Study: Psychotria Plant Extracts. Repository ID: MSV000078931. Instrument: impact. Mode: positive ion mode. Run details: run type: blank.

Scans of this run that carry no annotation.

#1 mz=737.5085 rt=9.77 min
mz,intensity
737.504,100
401.763,34
355.868,27
734.896,27
237.963,25
477.736,25
497.118,25
554.842,24
330.245,23
422.787,23
427.881,23
657.640,22
303.842,21
226.964,21
497.930,20
544.706,20
715.888,20
186.136,19
381.900,19
357.154,18
557.748,18
644.644,18
728.355,18
718.238,17
302.979,14
395.742,13
726.916,13
400.655,13

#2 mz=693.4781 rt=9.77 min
mz,intensity
693.475,100
278.061,21
687.133,21
570.820,20
288.945,20
627.144,19
545.738,19
592.788,18
572.839,18
226.961,17
613.196,16
570.768,16
218.916,15
357.127,15
360.207,15
623.774,14
678.707,14
691.543,14
640.598,13
499.940,12
565.834,12
391.182,11
408.823,11
416.817,11
394.484,11
566.108,11
221.942,10
375.930,10

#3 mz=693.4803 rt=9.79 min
mz,intensity
693.473,100
436.816,17
216.927,16
376.320,15
227.948,14
200.952,14
288.935,13
415.896,13
507.910,13
220.941,13
597.901,13
365.134,12
529.536,12
397.823,12
402.226,12
535.714,12
493.366,11
471.722,11
686.659,10
401.248,10
622.398,10
495.712,9
584.011,8
475.425,7
683.419,5
267.246,2
601.884,2

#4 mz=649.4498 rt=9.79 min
mz,intensity
649.444,100
489.748,23
390.175,20
243.907,14
379.873,13
129.985,12
578.167,12
347.100,11
628.845,10
398.832,10
310.936,10
194.812,9
399.425,9
572.167,8
351.127,8
308.062,8
647.437,6
335.230,6
301.142,5
647.761,5
647.270,4

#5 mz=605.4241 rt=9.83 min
mz,intensity
605.423,100
289.067,11
386.057,11
309.331,10
395.124,10
263.983,10
310.322,10
459.687,10
214.985,9
357.203,9
333.287,9
383.832,8
288.921,8
354.799,8
436.966,8
226.958,8
487.798,8
569.086,7
287.826,7
317.027,7
439.219,7
460.814,7
124.945,7
288.073,7
399.814,7
307.157,7
329.240,7
158.962,7

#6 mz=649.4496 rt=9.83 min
mz,intensity
649.449,100
373.230,14
402.853,14
565.128,13
646.996,12
636.946,12
578.105,11
213.910,10
277.212,10
314.847,10
479.774,9
186.891,8
350.281,8
286.986,8
556.874,8
416.748,7
645.544,7
647.143,7
647.279,6
641.384,5

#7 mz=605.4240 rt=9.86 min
mz,intensity
605.426,100
602.465,10
292.913,9
438.877,8
484.108,8
545.803,8
265.112,7
364.883,7
179.996,7
389.801,7
249.050,7
447.845,7
542.131,7
270.018,7
294.332,7
295.135,7
528.615,6
532.186,6
158.962,6
585.271,6
308.883,5
345.796,5
370.110,5
565.166,5
396.883,5
569.770,5
545.361,5
215.131,5

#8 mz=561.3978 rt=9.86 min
mz,intensity
561.400,100
520.061,17
135.975,17
348.796,16
184.891,16
375.270,16
265.907,14
318.222,12
372.165,12
267.933,12
374.157,12
309.828,11
463.154,11
532.507,11
559.521,11
487.328,10
371.149,10
495.543,10
559.361,10
441.048,9
557.941,8
220.917,8
527.198,8
288.921,7
510.668,6
381.818,5
278.243,4
554.106,4

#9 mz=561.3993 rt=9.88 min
mz,intensity
561.391,100
214.883,12
149.044,12
527.138,12
310.834,11
258.098,10
347.014,10
158.964,10
220.929,10
356.210,10
154.076,9
401.272,9
387.815,8
280.872,8
418.065,8
162.908,8
427.823,8
528.080,7
508.812,7
403.272,7
554.537,7
467.791,6
441.788,6
361.780,6
281.303,5
390.100,5
466.901,5
558.288,4

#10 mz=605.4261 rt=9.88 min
mz,intensity
605.417,100
222.889,36
527.092,35
265.021,31
237.929,28
266.937,28
450.790,28
331.219,28
602.191,26
210.113,26
317.384,24
480.760,24
352.972,24
599.113,24
256.900,22
484.739,22
582.649,22
492.831,22
305.217,21
129.991,20
410.829,20
263.155,19
577.559,19
314.844,17
503.197,16
459.960,14
402.956,10

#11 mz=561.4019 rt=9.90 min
mz,intensity
553.615,100
288.144,96
357.150,89
229.013,85
502.176,83
486.217,74
500.732,70
216.772,67
514.372,63
550.799,50
233.940,37
180.156,11
444.149,11

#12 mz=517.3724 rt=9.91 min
mz,intensity
517.368,100
241.210,16
326.699,16
506.202,14
395.928,13
188.120,12
282.148,12
214.924,12
307.939,12
451.006,11
259.805,11
226.958,11
399.452,11
104.025,10
330.951,10
273.121,9
394.274,9
331.668,8
360.354,8
445.847,8
473.088,8
456.105,8
441.257,7
390.816,7
365.773,7
360.827,4
394.310,4
142.851,2

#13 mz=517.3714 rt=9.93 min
mz,intensity
517.367,100
327.034,15
350.967,14
278.203,14
460.754,14
130.041,13
185.880,13
241.915,13
440.100,11
248.987,11
334.865,11
405.229,11
107.969,10
320.922,10
452.262,10
341.001,10
246.915,9
259.936,9
355.887,9
447.273,9
511.567,9
328.811,9
127.982,8
337.167,8
344.173,8
246.850,8
322.079,8
205.785,8

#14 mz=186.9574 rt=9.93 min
mz,intensity
144.080,100
158.049,54
128.957,52
157.070,52
100.934,49
168.075,48
129.042,47
160.093,45
160.902,39

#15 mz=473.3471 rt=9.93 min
mz,intensity
473.343,100
148.942,20
411.479,19
194.948,15
209.923,15
427.095,15
387.138,14
260.878,13
401.193,13
367.381,12
387.886,12
205.811,11
177.911,10
320.039,10
294.062,9
246.890,9
176.021,8
353.904,3
440.133,2

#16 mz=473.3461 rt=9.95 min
mz,intensity
473.350,100
177.967,18
178.964,15
172.116,14
115.049,13
393.259,12
347.181,11
131.085,9
453.325,8
395.448,2

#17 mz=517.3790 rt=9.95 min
mz,intensity
172.851,100
207.915,100
191.843,94
406.789,88
394.116,84
257.880,82
183.910,80
224.890,80
369.077,80
235.971,68
286.143,64
161.018,46
476.266,30

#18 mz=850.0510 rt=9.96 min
mz,intensity
807.995,100
224.881,46
808.972,37
383.867,34
432.823,34
294.937,33
430.921,33
158.964,32
635.991,32
317.697,31
589.641,31
194.934,30
523.944,30
257.031,29
524.970,29
451.949,28
505.929,28
391.930,27
507.125,27
226.949,26
354.938,25
495.765,25
655.982,25
846.893,25
531.763,24
564.003,24
359.935,23
436.491,22

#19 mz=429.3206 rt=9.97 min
mz,intensity
429.318,100
413.275,75
312.292,53
212.886,46
221.913,44
302.930,42
348.800,41
415.279,41
109.082,40
414.269,38
405.169,37
241.099,36
121.973,35
311.291,35
330.054,35
278.330,33
221.936,32
311.220,31
254.834,28
400.272,28
265.826,23
414.687,22
412.154,17
353.765,16

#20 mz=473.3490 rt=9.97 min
mz,intensity
345.226,100
449.511,100
200.955,89
266.085,89
235.978,82
160.930,77
457.901,77
204.933,66
259.901,66
363.167,66
260.004,61
301.139,61
261.035,57
468.945,48
268.820,45
203.005,34
471.759,32
166.939,27
381.329,11

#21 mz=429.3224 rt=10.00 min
mz,intensity
429.321,100
415.287,42
214.079,39
354.068,32
413.255,32
124.998,30
281.099,30
227.936,26
413.282,24
171.878,22
364.207,22
414.293,22
140.880,20
385.229,20
381.161,20
225.016,18
413.272,17
314.134,12
343.088,11
205.857,3

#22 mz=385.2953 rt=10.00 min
mz,intensity
385.294,100
225.057,32
287.148,30
190.876,23
272.083,21
310.880,21
257.120,3

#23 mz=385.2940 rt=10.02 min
mz,intensity
385.292,100
113.967,38
383.407,38
203.996,34
295.189,33
232.939,30
240.774,29
107.965,25
254.824,25
359.387,21
359.248,8
142.076,5
201.096,5

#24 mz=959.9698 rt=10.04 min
mz,intensity
158.970,100
707.794,67
957.903,67
528.926,50
672.747,50
768.225,50
301.183,49
504.940,49
268.966,46
400.905,46
330.907,44
858.242,43
507.766,42
586.798,42
313.133,41
956.744,40
278.888,39
371.171,39
458.761,39
306.105,38
322.861,36
385.921,36
441.863,36
611.438,36
671.116,36
130.987,34
217.086,34
414.841,34

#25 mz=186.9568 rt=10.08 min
mz,intensity
159.091,100
97.018,45
98.964,36
118.945,31
171.092,31
170.085,30
98.929,29
130.080,28
100.928,27
171.073,25
118.913,23
119.145,22
129.952,16
105.014,8

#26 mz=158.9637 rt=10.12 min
mz,intensity
146.092,100
140.965,98
103.952,95
120.072,90

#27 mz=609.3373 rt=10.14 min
mz,intensity
609.342,100
607.300,18
451.708,17
347.167,14
368.791,14
242.981,12
309.191,11
569.020,11
511.154,11
283.755,10
240.892,10
543.119,10
593.306,10
346.770,9
533.960,9
447.858,8
423.127,8
544.275,7
329.002,6
403.120,6
607.254,6
603.301,5
603.971,4
294.913,4

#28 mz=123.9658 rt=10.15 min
mz,intensity
122.089,100
106.066,59
107.067,36
108.085,19
122.151,5

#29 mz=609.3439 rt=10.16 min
mz,intensity
609.346,100
135.006,14
134.060,11
164.931,10
498.850,10
351.862,9
533.165,9
155.984,8
508.363,8
607.174,8
337.851,8
557.109,8
577.081,8
549.534,7
226.958,7
244.044,7
294.824,7
599.664,7
580.893,7
174.146,6
373.191,6
607.438,6
361.125,6
363.421,6
607.703,5
448.275,4
600.073,3

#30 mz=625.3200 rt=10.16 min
mz,intensity
489.717,100
350.028,85
477.840,78
623.384,78
332.154,75
338.778,64
401.779,60
311.294,58
488.894,56
585.382,45
623.341,44
419.756,40
382.764,38
438.848,38
508.161,31
581.047,25
584.766,18
256.135,9
480.332,9

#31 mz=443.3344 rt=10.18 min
mz,intensity
443.336,100
158.962,45
272.802,26

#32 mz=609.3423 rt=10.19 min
mz,intensity
609.340,100
197.966,11
329.865,10
294.219,10
468.807,10
294.024,9
319.238,9
331.860,9
184.886,8
378.895,8
595.100,8
389.879,8
267.005,8
583.168,8
583.529,8
174.937,8
200.949,8
607.315,8
337.101,7
379.996,7
533.173,7
158.971,7
288.921,7
495.990,7
310.904,6
431.809,6
469.691,6
328.071,6

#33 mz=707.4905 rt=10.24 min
mz,intensity
707.493,100
199.982,29
583.818,22
162.936,21
158.967,21
646.287,20
406.950,19
205.084,19
227.957,19
372.181,18
560.162,18
445.805,17
371.158,16
477.840,16
597.142,16
368.886,16
705.261,15
306.899,15
444.168,13
316.711,12
437.478,12
294.937,7
543.383,7
430.070,5
326.829,5
322.978,3
473.030,3

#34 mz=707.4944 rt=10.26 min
mz,intensity
707.496,100
613.703,41
389.707,37
699.658,32
372.791,30
507.793,29
658.395,28
562.406,26
227.951,25
697.412,25
129.994,25
503.215,25
648.561,24
158.961,23
654.708,23
699.927,23
687.534,22
371.156,21
454.805,21
516.463,21
364.891,19
448.351,19
480.794,19
538.472,19
373.160,19
364.944,18
292.906,18
697.018,17

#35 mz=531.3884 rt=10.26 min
mz,intensity
371.148,100
295.196,97
197.010,90
366.763,85
191.901,77
288.931,72
382.815,69
331.201,59
258.901,41
525.928,41
386.120,28
356.804,26
292.685,13

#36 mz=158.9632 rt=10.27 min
mz,intensity
146.111,100
134.944,90
145.077,81
146.082,23

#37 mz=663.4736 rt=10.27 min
mz,intensity
243.935,100
264.915,98
539.377,75
324.849,73
129.987,71
514.693,67
526.827,63
629.443,61
495.282,59
606.835,57
434.415,55
519.104,55
641.056,55
441.788,53
537.405,53
465.908,49
371.171,47
622.725,41
661.330,41
214.268,39
659.785,35

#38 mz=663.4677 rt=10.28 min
mz,intensity
663.467,100
184.894,16
226.949,16
378.191,15
459.328,15
552.140,15
483.810,15
128.954,14
221.187,14
503.354,14
649.686,14
236.932,14
326.893,14
627.567,14
513.081,14
288.891,13
263.876,13
465.023,13
643.997,13
107.967,12
383.270,12
166.890,12
551.322,12
578.013,12
162.948,12
294.930,12
637.071,12
220.929,11

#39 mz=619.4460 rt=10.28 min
mz,intensity
619.437,100
535.294,26
605.943,26
258.911,24
445.528,20
301.207,18
412.384,18
548.172,17
238.906,17
226.948,16
355.200,15
97.067,15
288.989,10
207.210,9
550.509,9
617.704,7
338.407,5
118.917,2
272.986,2
556.141,2

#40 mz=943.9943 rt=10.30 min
mz,intensity
943.998,100
667.826,62
265.962,57
657.329,53
633.184,49
294.865,45
436.076,45
495.814,45
207.026,41
433.068,40
294.940,39
844.601,39
393.006,38
602.856,38
603.799,38
533.790,36
158.964,35
379.814,34
800.267,34
292.923,32
301.218,32
564.911,32
472.863,28
603.134,28
924.698,27
430.995,26
372.961,25
401.954,25

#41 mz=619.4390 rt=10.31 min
mz,intensity
619.435,100
224.947,20
244.821,17
135.002,16
573.153,16
329.211,15
107.967,15
352.826,14
480.489,14
477.762,13
578.157,13
617.368,13
585.984,11
613.142,11
363.903,11
520.134,11
496.749,11
190.069,8
307.255,8
554.570,6
237.227,6
296.943,5
409.209,4
523.280,2

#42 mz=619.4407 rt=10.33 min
mz,intensity
619.434,100
372.188,21
348.874,17
264.905,16
220.932,15
268.845,15
329.172,14
615.282,14
262.107,14
344.852,14
278.134,13
357.898,13
371.145,12
358.942,12
602.806,12
616.403,12
388.851,10
606.864,10
486.752,9
453.867,7
612.994,7
458.786,6
439.770,6
400.750,4
467.270,2

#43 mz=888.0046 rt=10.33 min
mz,intensity
439.319,100
486.862,41
227.951,37
697.859,36
526.855,34
342.904,32
519.788,31
507.143,29
545.147,28
431.892,27
752.731,27
533.013,26
237.095,26
420.796,25
549.711,25
362.086,24
565.895,23
592.816,23
630.432,22
469.920,21
620.120,21
371.256,19
483.828,19
688.228,18
689.095,18
546.151,18
848.660,12
133.880,4

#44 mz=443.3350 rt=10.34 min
mz,intensity
443.336,100
183.994,43
233.115,42
365.141,37
272.986,35
291.236,33
401.164,31
269.077,28
252.792,26
293.823,18
207.806,5
367.343,5
415.274,5

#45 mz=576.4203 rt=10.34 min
mz,intensity
576.418,100
371.166,36
315.105,28
302.224,23
320.858,22
558.523,22
177.076,21
431.760,21
372.142,18
530.699,18
574.559,18
573.371,18
184.880,17
498.845,17
220.938,16
354.023,15
541.839,13
563.294,13
574.592,13
455.833,12
481.475,11
513.681,9
567.069,5
298.915,4
495.601,4
269.986,3

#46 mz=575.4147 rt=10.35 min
mz,intensity
575.409,100
389.828,12
253.954,10
321.689,10
461.690,10
564.754,9
342.896,8
293.844,8
371.156,8
570.663,7
573.424,7
410.817,7
372.176,7
491.153,6
262.874,6
559.398,6
469.501,6
209.010,5
424.803,5
572.080,5
434.020,5
308.861,4
378.949,4
397.255,4
469.795,2
321.928,2
486.581,1
509.119,1

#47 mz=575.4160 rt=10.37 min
mz,intensity
575.415,100
260.939,11
184.893,11
490.276,11
326.879,10
242.956,10
372.177,10
393.867,9
496.571,9
158.964,9
369.926,8
526.686,8
246.140,8
338.115,8
330.867,8
359.893,8
385.870,8
312.844,7
443.283,7
408.227,7
386.265,7
398.780,7
436.287,7
410.740,7
497.317,7
288.921,6
380.769,6
341.251,6

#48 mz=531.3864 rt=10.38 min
mz,intensity
531.387,100
350.933,13
169.018,12
326.875,12
360.913,11
129.989,10
253.121,10
419.169,10
444.448,9
276.923,9
142.941,8
366.123,8
458.105,8
235.055,8
311.347,8
521.569,8
461.724,7
474.214,7
310.297,7
357.816,7
529.357,6
371.167,6
444.763,6
468.256,5
527.773,5
308.138,4
524.983,4
524.172,3

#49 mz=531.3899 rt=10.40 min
mz,intensity
531.388,100
341.884,7
209.848,6
347.868,5
198.956,5
306.805,5
217.244,5
388.874,5
467.209,5
401.970,5
226.951,4
363.819,4
333.137,4
442.152,4
388.729,4
476.214,4
443.501,4
521.492,4
184.894,4
284.926,4
383.925,4
503.153,4
408.714,3
322.143,3
522.948,3
186.084,3
422.456,3
421.675,2

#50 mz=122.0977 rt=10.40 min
mz,intensity
107.071,100
106.065,37
108.074,34

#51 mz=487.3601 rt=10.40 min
mz,intensity
487.356,100
420.172,42
419.202,40
291.872,34
214.985,33
259.112,33
158.906,31
194.943,31
270.061,31
346.251,30
461.771,30
376.269,24
290.066,23
184.891,21
218.748,19
425.267,18
482.410,18
457.811,15
